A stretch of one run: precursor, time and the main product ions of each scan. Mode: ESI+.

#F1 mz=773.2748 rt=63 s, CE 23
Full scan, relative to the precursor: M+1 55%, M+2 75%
88.9783 ... 59
107.9668 ... 100
202.0658 ... 74
225.9772 ... 51
236.1372 ... 53
290.2027 ... 51
328.7443 ... 62
647.3782 ... 64
664.2971 ... 55

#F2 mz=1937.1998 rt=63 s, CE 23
344.3981 ... 76
374.2940 ... 92
383.6036 ... 94
763.3555 ... 91
815.3646 ... 91
832.6306 ... 99
1031.6588 ... 88
1045.5826 ... 99
1506.1587 ... 100

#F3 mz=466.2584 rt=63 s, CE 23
64.0021 ... 100
105.0585 ... 82
187.9369 ... 91
238.7750 ... 86

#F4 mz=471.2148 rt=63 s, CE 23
50.8741 ... 20
51.5889 ... 16
112.4674 ... 15
113.5059 ... 20
116.3090 ... 18
146.5207 ... 18
150.1122 ... 17
244.7618 ... 18
287.4937 ... 17
471.2140 ... 100

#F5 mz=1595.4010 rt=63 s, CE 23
164.9833 ... 62
242.7974 ... 71
413.5685 ... 77
459.8282 ... 75
494.3309 ... 76
938.6194 ... 77
1195.6938 ... 100
1397.7037 ... 74
1522.6853 ... 84

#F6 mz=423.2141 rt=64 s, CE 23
75.9860 ... 9
85.1259 ... 7
85.2434 ... 8
115.5493 ... 8
127.2799 ... 8
423.2134 ... 100

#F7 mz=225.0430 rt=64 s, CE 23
119.8421 ... 21
203.0854 ... 100
225.0433 ... 91

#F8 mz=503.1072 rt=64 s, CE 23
106.8568 ... 20
132.8562 ... 19
149.0451 ... 34
167.0559 ... 18
201.0053 ... 19
281.0518 ... 30
293.9536 ... 19
295.3568 ... 19
299.0616 ... 94
341.8835 ... 20
395.1740 ... 22
415.0373 ... 100
503.1050 ... 23

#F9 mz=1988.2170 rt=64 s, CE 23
186.4075 ... 75
199.5898 ... 89
236.0107 ... 85
355.6761 ... 84
1653.7113 ... 86
1770.6681 ... 100

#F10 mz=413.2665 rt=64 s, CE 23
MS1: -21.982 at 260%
52.0520 ... 17
54.0154 ... 16
79.0680 ... 17
88.9248 ... 16
95.9370 ... 16
154.1626 ... 17
171.8797 ... 20
344.2755 ... 15
408.0248 ... 19
413.2662 ... 100

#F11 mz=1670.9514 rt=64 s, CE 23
188.9378 ... 88
195.1714 ... 75
354.0263 ... 66
430.6860 ... 82
472.4391 ... 100
594.3210 ... 76
681.8115 ... 77
715.5717 ... 72
726.0383 ... 68
876.1747 ... 79
890.2445 ... 75
902.9946 ... 81
1146.8131 ... 91
1226.9005 ... 75
1419.4368 ... 92

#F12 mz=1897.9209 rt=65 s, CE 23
188.2854 ... 73
189.5879 ... 79
260.1669 ... 80
289.8761 ... 77
318.9052 ... 84
546.0847 ... 82
577.1245 ... 82
672.8301 ... 88
720.8872 ... 87
1480.5851 ... 100
1712.3989 ... 91

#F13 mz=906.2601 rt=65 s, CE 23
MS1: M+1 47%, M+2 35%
99.9350 ... 46
114.9637 ... 33
146.1235 ... 33
226.9855 ... 38
355.0705 ... 61
407.8226 ... 41
426.0621 ... 41
429.0890 ... 100
471.9882 ... 32
473.0909 ... 39
632.6688 ... 42
664.2515 ... 40
703.5243 ... 40
795.3271 ... 42

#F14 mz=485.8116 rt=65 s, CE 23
56.9414 ... 87
57.7242 ... 91
84.1743 ... 95
100.8466 ... 97
148.9876 ... 100
202.5176 ... 80
334.0509 ... 88

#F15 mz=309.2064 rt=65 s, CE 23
62.0169 ... 100
67.0236 ... 95
80.1056 ... 94
88.9783 ... 98

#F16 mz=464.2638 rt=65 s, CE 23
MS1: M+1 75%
68.9886 ... 95
98.8987 ... 100
214.9228 ... 91
449.5005 ... 83

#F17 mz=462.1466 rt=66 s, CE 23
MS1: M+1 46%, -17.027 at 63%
52.0625 ... 76
57.9916 ... 71
62.9781 ... 97
113.0497 ... 100
173.8028 ... 90
297.9902 ... 80
319.1129 ... 83
373.4086 ... 87

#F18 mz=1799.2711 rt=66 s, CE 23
162.4808 ... 88
169.8392 ... 98
206.8595 ... 84
264.5154 ... 82
266.0854 ... 73
298.1968 ... 100
335.0061 ... 80
399.5266 ... 99
584.6158 ... 88
699.6144 ... 85
1390.0903 ... 87

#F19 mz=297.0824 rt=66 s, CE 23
102.9172 ... 92
136.0236 ... 77
217.9435 ... 100
260.9594 ... 80
281.8560 ... 82

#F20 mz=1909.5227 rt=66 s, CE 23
167.0251 ... 79
231.1975 ... 83
462.2648 ... 87
484.7188 ... 87
619.5325 ... 78
854.6725 ... 100
1705.4467 ... 95
1805.5195 ... 92

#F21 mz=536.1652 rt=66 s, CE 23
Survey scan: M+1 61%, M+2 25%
172.1922 ... 18
187.0341 ... 19
281.0508 ... 19
299.0627 ... 100
415.0368 ... 38
499.0923 ... 19
503.1072 ... 48

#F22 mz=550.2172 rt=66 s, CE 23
86.6711 ... 92
110.2845 ... 79
110.5626 ... 98
111.4613 ... 100
128.5072 ... 79
162.8147 ... 83
172.2793 ... 83
173.7271 ... 80
208.3530 ... 88
334.1680 ... 84
418.5758 ... 77

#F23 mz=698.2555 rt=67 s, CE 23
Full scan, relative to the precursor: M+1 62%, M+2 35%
88.9784 ... 58
137.1633 ... 43
138.1210 ... 34
175.9326 ... 37
178.9854 ... 39
221.0843 ... 57
239.0949 ... 100
295.1028 ... 89
335.8941 ... 41
369.1217 ... 77
400.7413 ... 40
418.8495 ... 38
463.4582 ... 36
481.4702 ... 37
527.2797 ... 42

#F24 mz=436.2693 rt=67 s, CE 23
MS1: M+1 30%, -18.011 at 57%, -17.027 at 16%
220.9341 ... 78
237.0653 ... 82
245.2290 ... 96
258.2443 ... 78
271.7339 ... 100
334.3269 ... 88

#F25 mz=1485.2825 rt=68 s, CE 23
239.1529 ... 94
355.8379 ... 86
470.5058 ... 100
912.6131 ... 92
1345.8936 ... 97

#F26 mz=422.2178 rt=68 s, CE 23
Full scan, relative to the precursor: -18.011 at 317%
126.9747 ... 89
148.8620 ... 82
184.1654 ... 85
297.8633 ... 89
333.1822 ... 100
357.3607 ... 78

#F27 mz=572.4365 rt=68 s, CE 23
84.9326 ... 95
96.9916 ... 89
123.8508 ... 89
129.1239 ... 87
130.9040 ... 88
152.8554 ... 88
162.1474 ... 93
373.3600 ... 100
522.8845 ... 99

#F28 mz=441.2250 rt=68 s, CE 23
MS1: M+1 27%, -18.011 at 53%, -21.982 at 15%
55.9147 ... 5
88.9590 ... 4
95.9711 ... 4
96.0433 ... 4
106.0848 ... 5
200.0624 ... 4
224.2196 ... 4
419.4669 ... 5
441.2242 ... 100

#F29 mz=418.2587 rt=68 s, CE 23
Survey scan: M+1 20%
61.0399 ... 69
65.9904 ... 62
86.9772 ... 63
225.9158 ... 73
253.1646 ... 74
275.2927 ... 65
350.8931 ... 88
418.2591 ... 100

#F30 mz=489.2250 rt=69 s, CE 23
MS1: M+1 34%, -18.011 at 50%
64.0828 ... 8
70.0341 ... 7
75.0552 ... 8
125.0169 ... 7
166.1475 ... 7
247.0131 ... 8
325.1671 ... 7
489.2242 ... 100

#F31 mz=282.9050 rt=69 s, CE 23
83.0385 ... 100
113.0854 ... 97

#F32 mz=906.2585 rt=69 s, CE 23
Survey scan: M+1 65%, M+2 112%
107.9668 ... 84
113.9520 ... 78
122.0828 ... 71
124.0890 ... 100
150.8448 ... 77
153.9943 ... 72
179.9985 ... 72
222.8891 ... 81
234.1699 ... 73
244.9341 ... 77
276.1905 ... 66
277.8876 ... 67
288.3554 ... 69
306.2973 ... 91
311.2113 ... 64
324.7477 ... 76
371.2809 ... 69
415.1814 ... 77
427.2000 ... 73
708.8298 ... 73
719.9189 ... 79

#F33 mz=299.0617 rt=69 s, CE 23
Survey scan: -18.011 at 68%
93.0060 ... 21
158.8453 ... 23
203.0850 ... 100
299.0617 ... 44

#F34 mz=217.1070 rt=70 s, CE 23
58.0383 ... 14
59.9366 ... 15
64.9662 ... 14
132.9178 ... 13
155.0703 ... 30
189.2355 ... 13
194.0389 ... 14
207.1494 ... 16
217.1068 ... 100

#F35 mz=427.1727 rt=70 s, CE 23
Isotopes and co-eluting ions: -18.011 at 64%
55.9979 ... 19
79.9071 ... 17
228.2726 ... 14
427.1722 ... 100

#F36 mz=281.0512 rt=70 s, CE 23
55.0253 ... 37
61.9858 ... 39
98.1262 ... 37
193.2441 ... 38
218.8146 ... 39
256.1978 ... 45
281.0518 ... 100

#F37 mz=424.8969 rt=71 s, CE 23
134.8637 ... 83
257.2357 ... 100
280.0442 ... 87
384.4422 ... 82

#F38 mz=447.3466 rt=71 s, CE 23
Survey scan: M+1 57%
83.9123 ... 54
154.8109 ... 58
239.0690 ... 60
271.1926 ... 54
329.1207 ... 52
361.0253 ... 59
429.1451 ... 100

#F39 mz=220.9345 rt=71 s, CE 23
90.9766 ... 100
167.1689 ... 26
172.9696 ... 19

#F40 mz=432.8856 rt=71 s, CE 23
91.0654 ... 79
182.0944 ... 100
306.2001 ... 78
395.8909 ... 74

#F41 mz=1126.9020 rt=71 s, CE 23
205.2208 ... 74
302.0225 ... 73
416.4451 ... 85
474.3840 ... 90
518.1077 ... 94
839.2349 ... 76
968.1489 ... 100
1004.4286 ... 85

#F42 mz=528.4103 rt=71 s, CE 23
109.9769 ... 80
133.0856 ... 94
387.9413 ... 82
400.8529 ... 100
430.1997 ... 73
439.9307 ... 87

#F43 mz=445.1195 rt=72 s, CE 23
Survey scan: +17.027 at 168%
54.9949 ... 40
65.0273 ... 40
73.0552 ... 41
75.0350 ... 40
128.0267 ... 40
263.1848 ... 51
359.0276 ... 100

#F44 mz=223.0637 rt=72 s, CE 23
159.8271 ... 12
198.9648 ... 12
202.0655 ... 22
223.0639 ... 100

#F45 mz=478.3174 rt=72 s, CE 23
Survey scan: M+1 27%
85.9589 ... 75
103.9924 ... 79
104.1161 ... 87
144.8915 ... 72
149.0317 ... 82
158.0195 ... 100
203.0705 ... 75
258.2447 ... 82
295.2593 ... 81

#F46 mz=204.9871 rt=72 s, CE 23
64.8902 ... 12
88.9782 ... 20
102.0094 ... 10
204.9868 ... 100

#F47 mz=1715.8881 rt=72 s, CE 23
174.6522 ... 60
202.0889 ... 100
209.6127 ... 57
243.2635 ... 69
274.1191 ... 56
278.9674 ... 55
354.7419 ... 62
499.5802 ... 64
527.3432 ... 55
538.0963 ... 66
574.3989 ... 65
576.1730 ... 68
644.3822 ... 60
647.6307 ... 61
683.7659 ... 63
793.7728 ... 61
1073.2911 ... 67
1660.4983 ... 64

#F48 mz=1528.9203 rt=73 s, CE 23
152.3797 ... 60
178.2913 ... 54
202.0889 ... 100
212.9066 ... 62
373.2173 ... 52
430.2696 ... 53
600.5574 ... 57
664.9349 ... 60
740.6160 ... 62
1158.1991 ... 62

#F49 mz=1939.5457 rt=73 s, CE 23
173.0777 ... 91
235.3441 ... 80
293.9026 ... 78
331.3443 ... 93
708.2261 ... 93
786.8770 ... 92
890.7984 ... 91
1490.3613 ... 91
1506.0229 ... 82
1728.0734 ... 100

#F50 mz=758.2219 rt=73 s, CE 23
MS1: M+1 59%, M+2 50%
128.8935 ... 3
149.0450 ... 6
167.0557 ... 14
185.1415 ... 3
221.0843 ... 14
225.0430 ... 10
239.0946 ... 16
281.0508 ... 25
295.1037 ... 4
299.0616 ... 100
341.0188 ... 6
355.0695 ... 36
359.0284 ... 32
403.0575 ... 3
415.0367 ... 36
429.0887 ... 56
434.1032 ... 3
503.1073 ... 50
558.3551 ... 3
722.6823 ... 4
758.2203 ... 4

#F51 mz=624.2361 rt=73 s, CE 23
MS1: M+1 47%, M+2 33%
89.9767 ... 47
202.0888 ... 94
221.0836 ... 50
225.0434 ... 58
239.0950 ... 69
240.0285 ... 56
249.7950 ... 52
295.1031 ... 100
309.1783 ... 59
309.3501 ... 48
473.7282 ... 59

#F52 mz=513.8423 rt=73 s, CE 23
66.3142 ... 84
73.5397 ... 78
79.3700 ... 69
81.3642 ... 77
112.2918 ... 100
137.4365 ... 71
184.9310 ... 81
261.2478 ... 86
452.8998 ... 84

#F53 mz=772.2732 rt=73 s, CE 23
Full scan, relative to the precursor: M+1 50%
80.9478 ... 66
174.0822 ... 73
194.9533 ... 64
202.0888 ... 100
277.2477 ... 64
295.1036 ... 70
339.3690 ... 61
369.1220 ... 64
510.3367 ... 64
624.5316 ... 66
628.8841 ... 66
640.1547 ... 74
711.2244 ... 56
732.8984 ... 59

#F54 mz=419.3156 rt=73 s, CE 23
51.0257 ... 80
81.9887 ... 75
81.9916 ... 100
87.0036 ... 84
98.8761 ... 89
107.1335 ... 74
110.9525 ... 86
282.9052 ... 90
358.2596 ... 70
372.1727 ... 81

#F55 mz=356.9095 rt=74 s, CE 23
118.9011 ... 100
172.8738 ... 86

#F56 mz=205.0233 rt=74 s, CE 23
88.9781 ... 25
176.9169 ... 9
205.0232 ... 100

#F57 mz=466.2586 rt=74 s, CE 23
95.1060 ... 84
190.7704 ... 87
304.3580 ... 100
440.8881 ... 100

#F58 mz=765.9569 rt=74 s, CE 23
88.9780 ... 100
107.9667 ... 63
168.8861 ... 69
171.8663 ... 72
281.2750 ... 66
487.9702 ... 71

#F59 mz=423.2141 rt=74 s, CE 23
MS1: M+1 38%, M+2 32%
86.1205 ... 7
92.8929 ... 6
212.8341 ... 6
225.8305 ... 6
298.0258 ... 6
318.1267 ... 7
383.7333 ... 6
423.2137 ... 100

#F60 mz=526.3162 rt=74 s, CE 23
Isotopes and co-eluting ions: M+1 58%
58.0118 ... 74
164.2137 ... 85
204.0123 ... 85
238.3001 ... 86
336.0082 ... 74
336.7175 ... 100

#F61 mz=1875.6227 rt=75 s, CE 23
150.8748 ... 66
317.3509 ... 76
377.3639 ... 77
644.4380 ... 74
694.0804 ... 82
732.6351 ... 100

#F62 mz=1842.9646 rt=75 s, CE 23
221.5007 ... 79
224.1466 ... 75
349.8633 ... 95
581.1105 ... 90
647.1323 ... 81
740.6686 ... 79
740.9952 ... 81
1702.5487 ... 100

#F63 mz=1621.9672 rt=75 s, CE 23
168.9401 ... 23
170.1807 ... 22
222.6337 ... 23
234.3212 ... 26
274.4985 ... 21
1319.1753 ... 26
1621.9683 ... 100

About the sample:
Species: Homo sapiens
Instrument: Thermo Orbitrap Exploris 240
Study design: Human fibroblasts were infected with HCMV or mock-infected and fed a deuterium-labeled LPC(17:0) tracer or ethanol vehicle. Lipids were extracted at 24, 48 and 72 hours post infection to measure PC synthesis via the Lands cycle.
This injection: strain: HFF-hTERT fibroblasts; material: cultured fibroblast cells; time: 48 hours post infection; treatment: HCMV infection (TB40/E-GFP)
Project: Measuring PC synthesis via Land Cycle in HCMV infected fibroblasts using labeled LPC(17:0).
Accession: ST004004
